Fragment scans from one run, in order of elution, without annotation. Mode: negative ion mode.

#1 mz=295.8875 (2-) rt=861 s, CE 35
> [295.8861, 247]
> [283.3983, 313]
> [282.9115, 302]
> [282.8953, 999]
> [282.4107, 266]
> [273.9092, 146]
> [273.4127, 97]
> [270.4075, 97]
> [269.9229, 451]
> [269.9057, 718]
> [265.9340, 145]
> [260.9035, 116]
> [257.4181, 105]
> [256.9309, 114]
> [256.9179, 261]
> [249.9113, 109]
> [247.9134, 287]
> [236.9221, 197]
> [198.9905, 92]
> [97.1127, 93]
> [74.9925, 144]
> [66.2029, 103]

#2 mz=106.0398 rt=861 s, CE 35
> [106.0400, 999]
> [103.9191, 6]
> [102.9222, 14]
> [79.0290, 5]
> [65.0133, 146]
> [64.0181, 116]
> [59.9953, 13]

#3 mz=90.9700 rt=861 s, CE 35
> [90.9701, 999]
> [75.9470, 7]
> [74.9895, 78]
> [71.9818, 8]
> [71.9394, 7]
> [68.9576, 6]
> [59.9661, 9]
> [50.0024, 18]

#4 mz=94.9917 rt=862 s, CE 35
> [94.9918, 619]
> [76.9688, 999]
> [58.9707, 11]

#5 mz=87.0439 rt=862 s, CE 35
> [87.0439, 999]
> [82.1928, 41]
> [75.5373, 50]
> [75.5113, 61]
> [72.3884, 47]
> [69.3534, 39]
> [59.0430, 41]

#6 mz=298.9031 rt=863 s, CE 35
> [298.9043, 392]
> [290.9561, 164]
> [285.9061, 133]
> [272.9489, 143]
> [272.9244, 999]
> [263.9116, 146]
> [258.9446, 69]
> [250.9626, 67]
> [250.9425, 44]
> [246.9448, 215]
> [237.9316, 45]
> [232.9646, 54]
> [206.9517, 624]
> [178.9034, 35]
> [96.9521, 39]
> [82.0144, 60]
> [82.0072, 47]
> [81.9885, 41]
> [75.0132, 42]
> [74.9926, 94]
> [74.9626, 44]
> [68.9081, 48]

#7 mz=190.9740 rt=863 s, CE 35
> [190.9742, 999]
> [176.9381, 6]
> [168.9603, 21]
> [164.9386, 142]
> [150.9585, 47]
> [148.9610, 6]
> [134.9809, 9]
> [132.9834, 11]
> [108.0555, 6]
> [90.9701, 49]
> [76.9901, 10]
> [74.9925, 6]

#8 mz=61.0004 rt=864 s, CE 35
> [60.9919, 999]

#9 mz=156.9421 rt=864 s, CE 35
> [156.9424, 45]
> [134.9603, 11]
> [133.9841, 48]
> [130.0400, 76]
> [115.0290, 23]
> [93.0527, 188]
> [92.0493, 38]
> [91.0290, 11]
> [90.9701, 999]
> [89.0134, 13]
> [79.9798, 16]
> [78.9720, 15]
> [74.9926, 113]
> [65.0133, 29]

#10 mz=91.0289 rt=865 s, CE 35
> [91.0289, 999]
> [74.9896, 385]
> [64.0180, 65]
> [59.9660, 79]
> [50.0024, 179]

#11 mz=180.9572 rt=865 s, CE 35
> [180.9571, 31]
> [158.9752, 151]
> [154.0399, 12]
> [141.9655, 15]
> [140.9646, 474]
> [75.9933, 15]
> [74.9926, 999]

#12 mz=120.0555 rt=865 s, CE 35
> [120.0556, 999]
> [104.8573, 17]
> [99.1279, 19]
> [94.9918, 327]
> [93.0332, 21]
> [83.9626, 17]
> [82.0758, 19]
> [78.0504, 21]
> [74.8972, 21]
> [68.9366, 18]
> [65.0133, 27]
> [61.9871, 54]

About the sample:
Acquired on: Q Exactive
Study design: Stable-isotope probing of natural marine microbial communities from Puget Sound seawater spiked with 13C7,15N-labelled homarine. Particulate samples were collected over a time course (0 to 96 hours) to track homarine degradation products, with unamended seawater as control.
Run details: run type: standard; method: HILIC negative mode DDA; material: standard mix of compounds in water; chromatography: HILIC; SeQuant ZIC- pHILIC (150 x 2.1mm,5um); sample source: Standards
Data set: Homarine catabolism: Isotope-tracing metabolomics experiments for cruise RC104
